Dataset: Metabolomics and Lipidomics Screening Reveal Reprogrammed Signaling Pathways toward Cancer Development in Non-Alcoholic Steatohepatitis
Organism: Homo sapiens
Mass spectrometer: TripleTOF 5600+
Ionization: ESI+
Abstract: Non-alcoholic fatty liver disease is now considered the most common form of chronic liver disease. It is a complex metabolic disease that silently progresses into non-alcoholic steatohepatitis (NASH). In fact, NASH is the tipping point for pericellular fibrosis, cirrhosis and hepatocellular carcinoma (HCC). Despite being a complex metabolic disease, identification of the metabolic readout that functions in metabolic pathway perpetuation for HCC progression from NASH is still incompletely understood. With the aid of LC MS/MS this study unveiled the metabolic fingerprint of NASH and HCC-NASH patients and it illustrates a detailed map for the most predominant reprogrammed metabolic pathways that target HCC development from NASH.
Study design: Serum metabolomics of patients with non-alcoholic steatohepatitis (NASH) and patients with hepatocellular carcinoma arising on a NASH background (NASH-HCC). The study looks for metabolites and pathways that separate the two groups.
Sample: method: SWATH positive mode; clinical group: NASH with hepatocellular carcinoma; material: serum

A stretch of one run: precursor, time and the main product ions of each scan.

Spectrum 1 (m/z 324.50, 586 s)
59.062 [38%] | 89.060 [47%] | 111.116 [53%] | 112.895 [64%] | 114.892 [35%] | 133.087 [85%] | 173.127 [32%] | 177.102 [33%] | 197.928 [44%] | 199.168 [71%] | 201.113 [89%] | 205.093 [38%] | 213.104 [42%] | 241.100 [45%] | 242.100 [40%] | 256.097 [48%] | 265.204 [58%] | 285.122 [49%] | 288.145 [34%] | 297.149 [39%] | 301.137 [78%] | 302.099 [88%] | 302.142 [62%] | 303.122 [55%] | 303.186 [35%] | 305.076 [41%] | 305.130 [64%] | 307.244 [33%] | 309.112 [67%] | 310.150 [43%] | 310.206 [34%] | 311.154 [49%] | 315.135 [54%] | 317.118 [100%] | 319.122 [60%] | 319.272 [32%]

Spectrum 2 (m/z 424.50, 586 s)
89.058 [32%] | 112.894 [39%] | 114.893 [25%] | 133.085 [64%] | 145.060 [53%] | 147.067 [41%] | 149.024 [37%] | 177.113 [27%] | 185.118 [55%] | 207.031 [28%] | 221.084 [30%] | 281.051 [27%] | 287.205 [31%] | 295.103 [26%] | 297.229 [32%] | 301.117 [32%] | 328.179 [26%] | 342.106 [28%] | 359.129 [39%] | 402.271 [100%] | 403.183 [41%] | 403.269 [40%] | 404.225 [29%] | 405.222 [52%] | 407.234 [32%] | 408.141 [40%] | 409.192 [92%] | 410.192 [55%] | 413.171 [39%] | 413.270 [38%] | 414.274 [77%] | 415.254 [32%] | 416.264 [48%] | 417.218 [38%] | 419.198 [39%] | 421.206 [62%]

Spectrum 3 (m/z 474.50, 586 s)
87.042 [13%] | 89.058 [73%] | 131.069 [14%] | 133.084 [100%] | 147.062 [16%] | 177.111 [48%] | 195.123 [16%] | 207.031 [13%] | 221.084 [19%] | 221.137 [12%] | 239.148 [24%] | 283.174 [22%] | 287.148 [16%] | 295.104 [13%] | 327.204 [16%] | 341.015 [53%] | 342.019 [18%] | 343.015 [13%] | 371.230 [27%] | 415.258 [21%] | 419.233 [12%] | 429.087 [32%] | 431.085 [18%] | 445.119 [49%] | 446.118 [22%] | 447.116 [20%] | 453.213 [26%] | 459.178 [20%] | 459.277 [31%] | 461.190 [15%] | 462.144 [14%] | 463.249 [16%] | 465.231 [12%] | 466.946 [13%] | 469.216 [12%] | 472.279 [31%]

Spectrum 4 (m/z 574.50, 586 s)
89.060 [36%] | 133.086 [100%] | 177.112 [38%] | 239.149 [24%] | 301.118 [20%] | 327.205 [18%] | 331.227 [17%] | 409.185 [17%] | 459.282 [18%] | 464.186 [19%] | 540.327 [17%] | 541.268 [18%] | 545.661 [20%] | 547.337 [17%] | 551.248 [57%] | 551.339 [35%] | 551.675 [19%] | 552.264 [22%] | 553.290 [61%] | 554.337 [16%] | 555.263 [20%] | 555.355 [23%] | 557.014 [19%] | 557.353 [23%] | 559.323 [21%] | 559.469 [18%] | 560.333 [23%] | 562.350 [27%] | 563.274 [19%] | 564.343 [35%] | 565.276 [36%] | 567.284 [34%] | 568.242 [17%] | 569.259 [17%] | 569.310 [40%] | 570.312 [39%]

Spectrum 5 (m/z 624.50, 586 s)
120.080 [24%] | 133.086 [38%] | 166.087 [41%] | 177.112 [23%] | 221.085 [13%] | 301.118 [22%] | 315.054 [18%] | 355.072 [46%] | 356.071 [24%] | 357.071 [16%] | 497.205 [13%] | 601.267 [58%] | 602.266 [23%] | 606.374 [21%] | 607.281 [16%] | 608.385 [32%] | 609.284 [17%] | 610.188 [55%] | 611.190 [48%] | 611.309 [37%] | 612.188 [32%] | 613.187 [15%] | 613.318 [71%] | 614.181 [15%] | 614.322 [25%] | 615.318 [14%] | 616.308 [15%] | 617.229 [15%] | 619.392 [100%] | 619.763 [14%] | 619.876 [13%] | 620.253 [36%] | 620.385 [37%] | 620.748 [18%]

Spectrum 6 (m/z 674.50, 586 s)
89.058 [10%] | 133.083 [21%] | 177.110 [15%] | 327.199 [9%] | 650.392 [10%] | 651.278 [10%] | 652.402 [13%] | 653.322 [12%] | 653.400 [10%] | 655.373 [15%] | 656.354 [11%] | 657.345 [100%] | 658.350 [35%] | 659.355 [19%] | 660.333 [8%] | 661.242 [8%] | 663.408 [50%] | 663.892 [17%] | 664.397 [37%] | 666.399 [9%] | 667.310 [11%] | 669.300 [20%] | 670.869 [8%] | 671.167 [9%] | 671.318 [40%] | 671.827 [10%] | 672.313 [12%] | 672.404 [20%] | 672.909 [16%]

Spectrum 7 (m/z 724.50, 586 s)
89.059 [11%] | 133.084 [28%] | 177.112 [15%] | 331.178 [8%] | 696.375 [9%] | 699.410 [8%] | 699.909 [8%] | 701.375 [100%] | 702.373 [53%] | 703.373 [25%] | 704.400 [8%] | 704.887 [15%] | 705.392 [15%] | 706.401 [9%] | 707.917 [36%] | 708.422 [34%] | 708.929 [14%] | 709.310 [9%] | 710.774 [8%] | 711.336 [9%] | 713.340 [22%] | 714.346 [11%] | 715.355 [30%] | 715.848 [13%] | 716.356 [10%] | 716.436 [56%] | 716.938 [35%] | 717.390 [43%] | 717.947 [8%] | 718.390 [15%] | 718.896 [12%] | 719.392 [11%] | 721.421 [12%] | 722.404 [8%]

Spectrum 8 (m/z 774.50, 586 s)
89.058 [15%] | 133.085 [37%] | 177.111 [17%] | 743.439 [15%] | 751.393 [28%] | 751.942 [53%] | 752.442 [41%] | 752.953 [17%] | 753.353 [15%] | 755.338 [12%] | 757.376 [21%] | 758.236 [16%] | 758.366 [14%] | 759.255 [19%] | 759.375 [100%] | 759.878 [48%] | 760.384 [37%] | 760.464 [100%] | 760.885 [20%] | 760.965 [80%] | 761.389 [54%] | 761.462 [31%] | 761.979 [22%] | 762.406 [44%] | 762.917 [36%] | 763.408 [28%] | 764.428 [14%] | 766.432 [21%] | 769.276 [15%] | 770.925 [87%] | 771.427 [91%] | 771.677 [13%] | 771.933 [40%] | 772.284 [14%] | 772.419 [20%]

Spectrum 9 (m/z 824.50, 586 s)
793.236 [22%] | 801.384 [32%] | 802.404 [20%] | 803.403 [100%] | 803.907 [75%] | 804.407 [82%] | 804.492 [17%] | 804.916 [35%] | 804.998 [20%] | 805.431 [51%] | 806.434 [36%] | 806.948 [22%] | 807.452 [26%] | 808.428 [20%] | 811.720 [24%] | 812.324 [17%] | 814.953 [35%] | 815.457 [52%] | 815.947 [20%] | 816.106 [18%] | 816.480 [18%] | 817.419 [28%] | 817.940 [22%] | 818.482 [25%] | 820.901 [17%] | 822.261 [17%] | 824.494 [22%]

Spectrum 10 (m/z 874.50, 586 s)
838.133 [76%] | 847.534 [54%] | 849.514 [56%] | 850.514 [90%] | 851.768 [83%] | 852.443 [100%] | 853.283 [81%] | 854.295 [63%] | 855.115 [65%] | 855.297 [60%] | 856.032 [69%] | 857.323 [92%] | 859.294 [95%] | 859.786 [55%] | 860.035 [72%] | 860.304 [88%] | 860.517 [74%] | 861.422 [55%] | 862.012 [60%] | 862.428 [57%] | 862.752 [69%] | 864.380 [65%] | 865.295 [60%] | 866.526 [73%] | 868.282 [78%] | 868.509 [99%] | 869.307 [76%] | 869.492 [53%] | 870.534 [60%] | 871.526 [80%] | 872.537 [53%]

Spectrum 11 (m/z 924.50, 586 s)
897.546 [52%] | 898.046 [42%] | 898.505 [40%] | 901.048 [44%] | 901.304 [55%] | 901.733 [46%] | 901.969 [42%] | 904.330 [52%] | 904.555 [80%] | 904.818 [55%] | 905.054 [47%] | 905.307 [59%] | 906.052 [67%] | 907.269 [46%] | 907.547 [47%] | 907.788 [46%] | 908.310 [60%] | 908.555 [88%] | 908.819 [62%] | 909.066 [81%] | 909.319 [59%] | 909.570 [72%] | 912.560 [100%] | 913.326 [47%] | 914.235 [54%] | 914.813 [59%] | 915.545 [41%] | 915.949 [47%] | 916.782 [57%] | 917.181 [58%] | 921.405 [53%] | 922.399 [53%] | 922.817 [57%]

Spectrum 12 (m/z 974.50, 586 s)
952.069 [57%] | 952.580 [52%] | 953.582 [92%] | 954.544 [51%] | 956.576 [88%] | 956.876 [58%] | 957.321 [65%] | 958.330 [65%] | 958.815 [52%] | 959.841 [71%] | 960.117 [72%] | 960.353 [96%] | 960.593 [74%] | 960.833 [52%] | 961.589 [51%] | 961.846 [53%] | 962.553 [56%] | 963.598 [59%] | 963.831 [71%] | 964.096 [77%] | 964.341 [77%] | 964.596 [100%] | 964.855 [55%] | 965.464 [64%] | 965.568 [53%] | 966.563 [70%] | 967.100 [59%] | 967.359 [51%] | 967.600 [68%] | 968.096 [58%] | 968.608 [55%] | 969.108 [46%] | 969.827 [52%] | 971.070 [48%] | 971.352 [51%]

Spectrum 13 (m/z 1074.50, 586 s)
1047.361 [34%] | 1050.563 [55%] | 1050.809 [64%] | 1051.063 [68%] | 1051.323 [43%] | 1051.565 [67%] | 1051.823 [42%] | 1052.090 [36%] | 1052.335 [30%] | 1053.411 [55%] | 1054.321 [29%] | 1055.321 [30%] | 1055.571 [36%] | 1056.064 [43%] | 1056.320 [63%] | 1056.561 [28%] | 1057.078 [34%] | 1059.315 [29%] | 1060.039 [43%] | 1060.310 [48%] | 1060.556 [38%] | 1061.060 [40%] | 1065.300 [28%] | 1065.545 [100%] | 1065.825 [28%] | 1066.058 [30%] | 1066.554 [54%] | 1067.567 [39%] | 1068.296 [39%] | 1069.341 [31%] | 1069.556 [65%] | 1069.627 [35%] | 1069.782 [33%] | 1070.557 [56%] | 1070.862 [30%] | 1071.563 [47%]

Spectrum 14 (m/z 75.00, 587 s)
50.017 [2%] | 51.020 [1%] | 53.004 [4%] | 53.039 [6%] | 55.053 [1%] | 56.052 [8%] | 57.057 [8%] | 59.051 [100%] | 60.048 [16%] | 60.081 [3%] | 61.037 [21%] | 65.039 [1%] | 67.052 [1%] | 68.052 [3%] | 69.044 [14%] | 69.061 [4%] | 70.064 [6%] | 72.081 [1%]

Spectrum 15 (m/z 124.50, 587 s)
55.053 [8%] | 58.064 [57%] | 59.048 [27%] | 59.071 [21%] | 60.043 [4%] | 60.080 [4%] | 65.038 [12%] | 66.044 [3%] | 67.053 [5%] | 69.068 [4%] | 70.064 [11%] | 71.050 [4%] | 72.079 [12%] | 73.063 [22%] | 77.038 [9%] | 79.051 [9%] | 84.042 [10%] | 84.958 [4%] | 85.055 [4%] | 89.062 [3%] | 91.052 [16%] | 93.053 [8%] | 94.034 [3%] | 95.045 [6%] | 101.056 [4%] | 103.052 [4%] | 107.078 [8%] | 108.082 [5%] | 111.082 [4%] | 114.088 [13%] | 117.062 [5%] | 118.084 [100%] | 119.089 [7%] | 121.027 [8%] | 121.087 [5%] | 122.084 [8%]

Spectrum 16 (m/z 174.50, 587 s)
55.055 [28%] | 59.050 [25%] | 69.072 [18%] | 73.064 [28%] | 77.038 [17%] | 81.070 [23%] | 84.960 [33%] | 89.061 [20%] | 91.053 [20%] | 93.072 [20%] | 103.040 [28%] | 105.067 [22%] | 107.048 [17%] | 107.080 [30%] | 117.076 [23%] | 120.081 [28%] | 121.027 [20%] | 123.053 [18%] | 130.064 [45%] | 133.070 [20%] | 133.101 [24%] | 135.045 [56%] | 135.106 [40%] | 148.073 [20%] | 149.024 [70%] | 149.067 [25%] | 156.090 [31%] | 157.096 [22%] | 158.094 [24%] | 160.096 [18%] | 162.112 [100%] | 163.040 [45%] | 163.128 [36%] | 164.139 [17%] | 170.099 [30%] | 171.101 [19%]

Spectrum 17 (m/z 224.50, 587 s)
73.064 [50%] | 77.039 [16%] | 79.053 [15%] | 91.055 [21%] | 93.070 [25%] | 111.115 [16%] | 117.073 [15%] | 121.063 [19%] | 129.066 [20%] | 131.108 [22%] | 135.081 [17%] | 141.081 [18%] | 147.079 [20%] | 149.024 [96%] | 150.024 [16%] | 153.096 [15%] | 155.069 [19%] | 159.063 [35%] | 160.993 [23%] | 165.056 [26%] | 165.096 [16%] | 173.085 [24%] | 177.056 [18%] | 177.127 [20%] | 181.086 [19%] | 188.068 [27%] | 189.087 [17%] | 203.142 [20%] | 205.158 [100%] | 206.162 [21%] | 207.161 [38%] | 217.107 [29%] | 217.188 [21%] | 219.174 [30%] | 220.181 [51%] | 222.113 [16%]

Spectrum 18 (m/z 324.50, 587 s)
112.895 [50%] | 133.090 [48%] | 151.103 [54%] | 163.093 [52%] | 177.110 [42%] | 187.099 [47%] | 195.117 [38%] | 197.090 [59%] | 197.926 [36%] | 199.165 [71%] | 201.114 [68%] | 205.090 [37%] | 207.115 [49%] | 213.102 [42%] | 221.139 [38%] | 231.135 [39%] | 241.094 [60%] | 242.094 [40%] | 251.113 [47%] | 255.115 [44%] | 256.103 [44%] | 269.124 [57%] | 275.167 [42%] | 283.235 [47%] | 287.116 [40%] | 289.174 [45%] | 297.162 [48%] | 301.135 [91%] | 302.122 [100%] | 305.112 [61%] | 306.142 [39%] | 308.171 [41%] | 310.166 [52%] | 311.137 [56%] | 315.140 [55%] | 317.121 [63%]

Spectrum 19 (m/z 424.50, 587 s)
89.059 [27%] | 112.895 [35%] | 133.089 [31%] | 145.063 [34%] | 149.026 [27%] | 177.112 [26%] | 197.081 [33%] | 207.030 [32%] | 221.087 [21%] | 243.128 [23%] | 249.141 [21%] | 281.065 [20%] | 293.144 [39%] | 295.104 [58%] | 297.104 [21%] | 297.224 [39%] | 341.024 [31%] | 359.131 [21%] | 401.175 [31%] | 402.273 [100%] | 403.201 [24%] | 405.217 [34%] | 407.180 [30%] | 409.181 [58%] | 410.179 [20%] | 411.246 [24%] | 413.146 [33%] | 415.258 [37%] | 417.122 [24%] | 417.249 [30%] | 419.171 [20%] | 419.212 [30%] | 419.298 [20%] | 420.241 [26%] | 421.212 [74%] | 422.171 [31%]

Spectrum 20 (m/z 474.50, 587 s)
89.060 [68%] | 133.086 [100%] | 147.066 [19%] | 175.101 [18%] | 177.113 [43%] | 195.122 [22%] | 221.085 [18%] | 223.079 [13%] | 239.154 [18%] | 281.052 [16%] | 283.178 [25%] | 295.104 [21%] | 327.198 [17%] | 331.175 [18%] | 341.016 [64%] | 342.015 [17%] | 369.122 [21%] | 371.232 [26%] | 415.257 [26%] | 429.084 [40%] | 430.091 [15%] | 431.083 [13%] | 437.244 [13%] | 445.123 [55%] | 446.124 [25%] | 447.123 [23%] | 453.215 [29%] | 458.264 [14%] | 459.285 [29%] | 463.268 [23%] | 464.280 [15%] | 465.253 [16%] | 466.271 [14%] | 467.276 [18%] | 470.270 [13%] | 472.287 [20%]

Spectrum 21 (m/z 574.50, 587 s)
89.058 [52%] | 133.084 [100%] | 177.110 [76%] | 327.204 [43%] | 371.222 [48%] | 459.287 [36%] | 503.307 [33%] | 540.306 [35%] | 541.303 [37%] | 545.659 [36%] | 545.998 [36%] | 547.323 [56%] | 551.251 [91%] | 551.339 [40%] | 551.679 [46%] | 552.219 [30%] | 553.254 [46%] | 553.321 [29%] | 555.355 [32%] | 556.316 [34%] | 557.346 [44%] | 557.674 [27%] | 559.331 [54%] | 560.314 [96%] | 562.335 [34%] | 563.249 [59%] | 564.343 [78%] | 565.256 [74%] | 566.259 [27%] | 566.827 [29%] | 567.284 [93%] | 568.212 [27%] | 568.298 [33%] | 569.294 [94%] | 571.259 [35%]

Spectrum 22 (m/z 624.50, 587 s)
120.079 [33%] | 133.084 [31%] | 166.084 [62%] | 315.048 [29%] | 355.069 [58%] | 356.065 [21%] | 455.103 [20%] | 601.262 [76%] | 602.259 [40%] | 603.355 [24%] | 606.369 [31%] | 608.375 [26%] | 609.269 [28%] | 610.185 [89%] | 611.180 [74%] | 611.255 [17%] | 612.180 [54%] | 613.186 [22%] | 613.313 [79%] | 614.181 [22%] | 614.331 [25%] | 615.439 [18%] | 617.472 [21%] | 618.348 [19%] | 618.480 [18%] | 619.385 [100%] | 619.748 [24%] | 620.245 [51%] | 620.376 [43%] | 620.746 [27%] | 621.252 [37%] | 621.393 [20%]

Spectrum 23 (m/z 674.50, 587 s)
89.059 [8%] | 133.085 [25%] | 177.108 [11%] | 327.206 [8%] | 355.071 [7%] | 429.082 [8%] | 650.402 [11%] | 651.286 [9%] | 651.399 [8%] | 652.411 [8%] | 653.290 [11%] | 655.305 [17%] | 656.309 [9%] | 657.346 [100%] | 658.345 [38%] | 658.721 [7%] | 659.353 [23%] | 660.348 [7%] | 661.202 [8%] | 662.413 [9%] | 663.412 [36%] | 663.900 [13%] | 664.416 [21%] | 665.405 [7%] | 667.291 [10%] | 669.299 [18%] | 671.322 [39%] | 672.325 [12%] | 672.405 [9%] | 672.914 [12%]

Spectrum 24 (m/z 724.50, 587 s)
89.060 [9%] | 133.087 [20%] | 177.110 [13%] | 541.255 [7%] | 699.420 [7%] | 701.372 [100%] | 702.380 [25%] | 703.380 [17%] | 704.374 [7%] | 704.886 [13%] | 705.387 [9%] | 707.363 [8%] | 707.920 [22%] | 708.426 [22%] | 708.923 [7%] | 709.307 [9%] | 713.341 [19%] | 714.348 [7%] | 715.353 [32%] | 715.858 [15%] | 716.357 [13%] | 716.435 [44%] | 716.935 [32%] | 717.379 [15%] | 717.430 [13%] | 718.373 [16%] | 718.893 [8%] | 720.413 [9%] | 721.421 [9%] | 721.914 [7%] | 722.412 [8%]

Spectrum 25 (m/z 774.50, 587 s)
133.085 [24%] | 177.113 [13%] | 751.386 [30%] | 751.944 [58%] | 752.451 [40%] | 752.953 [16%] | 757.360 [19%] | 758.225 [14%] | 759.378 [92%] | 759.879 [57%] | 760.384 [26%] | 760.465 [100%] | 760.878 [18%] | 760.964 [73%] | 761.386 [33%] | 761.467 [33%] | 761.965 [13%] | 762.406 [40%] | 762.917 [27%] | 763.431 [25%] | 764.428 [16%] | 765.466 [13%] | 765.942 [12%] | 767.260 [13%] | 770.930 [76%] | 771.427 [72%] | 771.922 [40%] | 772.433 [12%]

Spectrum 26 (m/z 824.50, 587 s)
793.628 [17%] | 796.490 [12%] | 801.367 [12%] | 803.400 [100%] | 803.900 [79%] | 804.403 [70%] | 804.492 [13%] | 804.907 [24%] | 804.983 [15%] | 805.419 [20%] | 806.411 [19%] | 807.444 [20%] | 808.498 [12%] | 814.959 [20%] | 815.448 [35%] | 815.938 [16%] | 816.099 [12%] | 816.307 [16%] | 816.467 [26%] | 816.714 [11%] | 817.432 [13%] | 817.930 [13%] | 818.487 [12%] | 822.262 [13%] | 822.451 [12%]

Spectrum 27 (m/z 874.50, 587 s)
839.284 [50%] | 850.789 [50%] | 852.297 [59%] | 853.052 [81%] | 853.529 [85%] | 853.781 [100%] | 854.268 [65%] | 855.735 [69%] | 856.071 [94%] | 856.518 [52%] | 857.284 [49%] | 857.534 [59%] | 857.779 [66%] | 858.501 [56%] | 860.524 [53%] | 861.324 [92%] | 862.519 [50%] | 863.367 [58%] | 864.529 [70%] | 866.450 [56%] | 866.533 [55%] | 867.091 [50%] | 867.343 [49%] | 868.295 [50%] | 868.515 [71%] | 869.295 [57%] | 869.441 [61%] | 870.034 [74%] | 870.295 [54%] | 870.481 [52%] | 871.393 [62%] | 872.542 [70%]

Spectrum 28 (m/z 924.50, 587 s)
893.322 [43%] | 899.798 [45%] | 901.051 [46%] | 901.528 [48%] | 903.433 [59%] | 904.567 [52%] | 904.820 [54%] | 905.062 [53%] | 905.335 [57%] | 906.288 [58%] | 906.468 [74%] | 908.154 [47%] | 908.341 [53%] | 908.563 [79%] | 908.819 [60%] | 909.063 [100%] | 909.315 [85%] | 909.560 [70%] | 910.035 [53%] | 910.342 [57%] | 910.943 [46%] | 911.325 [82%] | 912.332 [58%] | 912.558 [70%] | 913.323 [54%] | 914.563 [53%] | 916.319 [49%] | 917.553 [59%] | 918.565 [54%] | 918.781 [56%] | 921.830 [62%] | 922.024 [68%]

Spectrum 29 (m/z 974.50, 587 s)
944.010 [34%] | 947.572 [30%] | 950.804 [51%] | 953.321 [29%] | 953.603 [41%] | 954.057 [29%] | 954.411 [28%] | 955.543 [39%] | 956.350 [28%] | 956.569 [47%] | 957.555 [58%] | 957.822 [57%] | 958.339 [50%] | 960.597 [62%] | 960.830 [54%] | 961.104 [31%] | 963.589 [45%] | 964.096 [55%] | 964.348 [100%] | 964.587 [70%] | 964.856 [86%] | 965.086 [40%] | 965.337 [32%] | 967.092 [29%] | 967.594 [28%] | 967.826 [37%] | 968.117 [32%] | 968.607 [38%] | 969.833 [49%] | 970.330 [33%] | 970.505 [43%] | 970.838 [28%]

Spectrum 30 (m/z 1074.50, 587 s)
1050.557 [59%] | 1050.803 [70%] | 1051.051 [62%] | 1051.314 [71%] | 1051.572 [67%] | 1051.812 [61%] | 1052.065 [59%] | 1052.569 [64%] | 1054.113 [33%] | 1054.550 [34%] | 1055.056 [47%] | 1055.313 [51%] | 1055.574 [82%] | 1055.803 [52%] | 1056.054 [51%] | 1056.306 [45%] | 1056.821 [41%] | 1057.065 [33%] | 1060.030 [39%] | 1060.556 [52%] | 1060.802 [33%] | 1061.044 [47%] | 1061.299 [37%] | 1061.794 [33%] | 1065.534 [100%] | 1065.795 [31%] | 1066.052 [49%] | 1066.311 [43%] | 1066.545 [71%] | 1067.556 [42%] | 1069.566 [98%] | 1070.051 [42%] | 1070.284 [54%] | 1070.557 [46%] | 1071.558 [51%] | 1072.532 [42%]

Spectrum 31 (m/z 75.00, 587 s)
53.001 [9%] | 53.037 [1%] | 54.005 [1%] | 55.054 [4%] | 56.049 [1%] | 57.065 [7%] | 58.028 [3%] | 58.064 [5%] | 59.049 [100%] | 60.051 [13%] | 60.080 [6%] | 61.036 [9%] | 63.996 [5%] | 65.038 [5%] | 67.052 [2%] | 69.044 [10%] | 70.063 [3%] | 72.044 [3%] | 72.078 [6%] | 73.062 [5%]

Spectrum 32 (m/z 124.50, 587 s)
51.022 [9%] | 55.054 [11%] | 57.066 [5%] | 58.031 [6%] | 58.064 [63%] | 59.048 [33%] | 59.071 [17%] | 60.045 [7%] | 62.928 [6%] | 65.038 [12%] | 67.050 [7%] | 70.063 [8%] | 72.081 [21%] | 73.063 [21%] | 74.062 [5%] | 77.039 [14%] | 79.053 [13%] | 80.049 [5%] | 84.043 [7%] | 89.060 [8%] | 91.054 [14%] | 93.067 [14%] | 104.063 [6%] | 106.063 [7%] | 107.062 [7%] | 108.078 [7%] | 109.068 [8%] | 111.075 [7%] | 114.068 [6%] | 116.067 [6%] | 117.061 [11%] | 118.085 [100%] | 119.063 [7%] | 121.027 [14%] | 121.082 [7%] | 122.093 [12%]

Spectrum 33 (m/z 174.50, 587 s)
59.051 [21%] | 69.069 [24%] | 73.066 [24%] | 77.038 [27%] | 84.959 [26%] | 91.053 [35%] | 93.066 [29%] | 94.068 [26%] | 103.054 [23%] | 107.049 [22%] | 107.083 [29%] | 118.085 [26%] | 120.083 [35%] | 125.096 [25%] | 127.072 [28%] | 129.059 [32%] | 130.066 [64%] | 133.064 [31%] | 133.101 [21%] | 135.044 [40%] | 135.114 [37%] | 143.082 [35%] | 146.062 [32%] | 148.076 [42%] | 149.024 [100%] | 153.127 [22%] | 156.042 [23%] | 156.085 [23%] | 157.090 [22%] | 162.114 [85%] | 163.041 [38%] | 163.124 [42%] | 164.137 [20%] | 165.060 [21%] | 170.097 [26%] | 172.104 [30%]

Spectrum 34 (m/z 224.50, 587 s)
59.049 [12%] | 73.064 [37%] | 77.038 [14%] | 79.055 [21%] | 91.052 [22%] | 93.069 [25%] | 121.063 [17%] | 129.066 [18%] | 131.094 [18%] | 133.097 [17%] | 140.998 [18%] | 141.074 [12%] | 145.098 [14%] | 149.022 [100%] | 155.094 [20%] | 158.027 [14%] | 159.066 [34%] | 160.991 [30%] | 163.080 [16%] | 165.051 [43%] | 171.105 [17%] | 173.017 [12%] | 173.079 [16%] | 177.055 [25%] | 177.127 [14%] | 181.086 [12%] | 188.068 [17%] | 203.063 [13%] | 205.156 [94%] | 206.162 [23%] | 207.160 [36%] | 211.096 [12%] | 216.144 [13%] | 217.105 [34%] | 219.061 [19%] | 220.178 [21%]

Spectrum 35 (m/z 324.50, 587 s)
59.059 [20%] | 112.894 [50%] | 133.084 [33%] | 151.099 [21%] | 160.991 [19%] | 163.093 [32%] | 167.005 [20%] | 177.104 [26%] | 182.980 [22%] | 187.100 [23%] | 191.084 [21%] | 197.927 [22%] | 198.953 [39%] | 201.114 [32%] | 203.147 [20%] | 215.113 [22%] | 241.093 [21%] | 253.133 [20%] | 283.102 [23%] | 283.175 [35%] | 285.134 [24%] | 287.101 [23%] | 301.128 [100%] | 302.124 [77%] | 303.101 [21%] | 305.141 [32%] | 307.090 [20%] | 312.182 [27%] | 313.074 [29%] | 314.141 [26%] | 315.122 [33%] | 315.173 [21%] | 317.121 [44%] | 319.140 [27%] | 320.143 [21%] | 321.133 [70%]

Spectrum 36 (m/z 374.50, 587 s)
73.045 [15%] | 112.894 [34%] | 114.893 [18%] | 129.054 [17%] | 133.087 [31%] | 149.024 [69%] | 167.030 [19%] | 177.111 [20%] | 187.087 [16%] | 195.119 [26%] | 201.113 [36%] | 205.098 [22%] | 215.113 [14%] | 221.129 [26%] | 267.002 [53%] | 267.998 [14%] | 281.055 [17%] | 319.147 [21%] | 327.197 [16%] | 333.189 [23%] | 341.092 [22%] | 342.102 [15%] | 346.140 [23%] | 351.153 [100%] | 351.932 [17%] | 355.070 [64%] | 355.173 [19%] | 356.068 [31%] | 356.124 [13%] | 357.070 [36%] | 359.128 [32%] | 365.154 [35%] | 367.169 [17%] | 371.104 [46%] | 371.228 [22%] | 372.103 [20%]

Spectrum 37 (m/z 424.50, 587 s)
112.897 [32%] | 114.894 [24%] | 133.086 [52%] | 145.062 [28%] | 157.081 [33%] | 171.139 [24%] | 185.117 [33%] | 191.082 [23%] | 198.958 [25%] | 207.033 [29%] | 221.087 [42%] | 273.165 [23%] | 295.111 [39%] | 301.129 [29%] | 341.015 [39%] | 359.128 [33%] | 371.217 [25%] | 387.143 [25%] | 401.208 [58%] | 402.268 [74%] | 403.143 [28%] | 403.276 [33%] | 404.243 [32%] | 405.192 [34%] | 409.195 [100%] | 411.146 [59%] | 413.120 [28%] | 413.180 [23%] | 413.258 [25%] | 415.254 [71%] | 416.266 [46%] | 417.217 [52%] | 418.269 [29%] | 419.210 [37%] | 421.228 [53%] | 422.241 [24%]

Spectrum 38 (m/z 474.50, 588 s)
89.058 [78%] | 133.086 [100%] | 147.065 [19%] | 177.113 [65%] | 195.124 [27%] | 207.032 [21%] | 221.082 [23%] | 239.151 [21%] | 243.121 [21%] | 281.053 [18%] | 283.177 [25%] | 295.104 [18%] | 327.203 [29%] | 341.021 [90%] | 342.023 [25%] | 343.017 [17%] | 369.122 [21%] | 371.231 [29%] | 415.253 [32%] | 429.090 [59%] | 430.098 [25%] | 431.087 [20%] | 432.084 [20%] | 445.116 [93%] | 446.124 [42%] | 447.115 [25%] | 453.213 [33%] | 457.939 [17%] | 459.175 [30%] | 459.288 [28%] | 460.285 [19%] | 461.221 [20%] | 462.150 [22%] | 463.250 [42%] | 468.247 [18%] | 472.283 [39%]

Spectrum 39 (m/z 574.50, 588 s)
89.060 [58%] | 133.086 [100%] | 177.112 [68%] | 239.151 [34%] | 283.176 [51%] | 313.214 [32%] | 331.226 [29%] | 371.231 [38%] | 415.260 [37%] | 477.309 [30%] | 543.300 [29%] | 545.336 [27%] | 545.664 [28%] | 547.337 [59%] | 551.196 [33%] | 551.241 [44%] | 551.337 [71%] | 552.009 [37%] | 553.230 [27%] | 553.264 [31%] | 553.316 [38%] | 557.016 [47%] | 557.349 [30%] | 558.151 [35%] | 558.324 [46%] | 558.651 [29%] | 559.323 [52%] | 560.326 [74%] | 562.486 [51%] | 564.351 [44%] | 565.267 [52%] | 565.362 [37%] | 566.259 [34%] | 567.260 [65%] | 569.295 [55%] | 570.314 [30%]

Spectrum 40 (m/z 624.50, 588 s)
120.080 [36%] | 133.085 [35%] | 137.059 [18%] | 166.084 [54%] | 177.110 [17%] | 221.087 [28%] | 281.052 [18%] | 315.053 [23%] | 355.068 [59%] | 356.070 [20%] | 589.335 [26%] | 601.262 [55%] | 602.289 [32%] | 604.349 [17%] | 607.284 [21%] | 608.387 [34%] | 609.295 [19%] | 610.181 [100%] | 610.293 [22%] | 611.183 [75%] | 611.298 [27%] | 612.186 [62%] | 612.295 [17%] | 613.183 [31%] | 613.314 [92%] | 614.350 [23%] | 615.320 [25%] | 617.469 [26%] | 619.388 [69%] | 619.750 [19%] | 620.245 [48%] | 620.383 [29%] | 620.758 [31%] | 621.249 [33%]
